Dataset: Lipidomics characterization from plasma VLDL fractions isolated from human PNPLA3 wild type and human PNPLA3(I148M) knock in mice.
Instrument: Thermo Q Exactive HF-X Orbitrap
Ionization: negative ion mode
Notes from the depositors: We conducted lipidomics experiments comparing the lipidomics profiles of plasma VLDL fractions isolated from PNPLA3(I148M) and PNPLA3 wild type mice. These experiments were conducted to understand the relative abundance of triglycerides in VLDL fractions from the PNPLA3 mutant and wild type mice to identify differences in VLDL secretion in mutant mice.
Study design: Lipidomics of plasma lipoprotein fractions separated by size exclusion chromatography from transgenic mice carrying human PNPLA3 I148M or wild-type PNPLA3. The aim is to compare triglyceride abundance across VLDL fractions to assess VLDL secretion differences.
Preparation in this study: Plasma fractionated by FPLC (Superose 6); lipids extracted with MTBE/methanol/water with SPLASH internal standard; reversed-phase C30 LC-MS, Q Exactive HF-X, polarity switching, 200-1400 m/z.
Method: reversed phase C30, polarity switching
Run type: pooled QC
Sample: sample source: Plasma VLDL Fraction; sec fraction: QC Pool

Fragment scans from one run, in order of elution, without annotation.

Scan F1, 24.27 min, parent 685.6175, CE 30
53.077 45
68.995 76
75.919 49
93.884 57
112.985 100
137.065 45
407.482 56
451.051 57
601.464 56
655.354 61

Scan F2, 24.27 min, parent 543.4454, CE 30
72.953 79
175.973 98
287.749 98
348.170 100
391.728 94
435.507 94

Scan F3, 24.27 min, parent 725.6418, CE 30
64.060 64
152.838 64
162.150 90
267.798 72
311.682 68
330.727 69
478.422 69
700.225 100

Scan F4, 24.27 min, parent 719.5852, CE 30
61.987 100
78.093 21
112.984 40
162.152 25
292.055 30
321.809 23
403.282 23
560.714 27

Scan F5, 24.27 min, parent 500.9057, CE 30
71.967 25
72.011 29
93.017 100
103.118 27
198.942 28
210.262 60
277.012 27
483.388 50

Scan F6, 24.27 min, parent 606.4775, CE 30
61.987 30
94.120 18
95.097 19
151.067 17
168.204 18
210.238 21
210.258 100
377.908 18
559.526 19

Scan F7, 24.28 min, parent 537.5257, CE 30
59.013 100
91.021 14
99.057 5
192.797 6
201.813 5
279.785 7
463.413 6
468.171 5
469.425 6
507.515 31
537.525 66

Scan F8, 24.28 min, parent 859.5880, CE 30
100.933 76
115.920 100
158.975 76
200.762 4
248.990 4

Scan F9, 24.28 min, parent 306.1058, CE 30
61.987 100
69.997 5
88.931 6
102.952 5
102.956 24
112.985 5
240.976 5

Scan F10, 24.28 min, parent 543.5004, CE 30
93.017 11
162.122 10
165.183 11
210.983 31
210.995 100
268.050 12
302.023 11
381.182 14
454.507 11

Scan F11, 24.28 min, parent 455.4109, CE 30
59.013 16
68.896 4
72.992 6
91.021 14
103.904 5
140.180 5
148.086 5
184.126 6
210.977 20
210.995 13
231.875 5
235.268 6
267.132 6
409.405 8
451.912 5
455.410 100

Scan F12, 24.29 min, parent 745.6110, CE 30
53.032 24
61.987 59
66.065 23
87.975 29
112.984 31
116.142 28
120.903 26
174.952 23
178.071 24
203.798 28
401.991 32
542.896 34
699.604 100
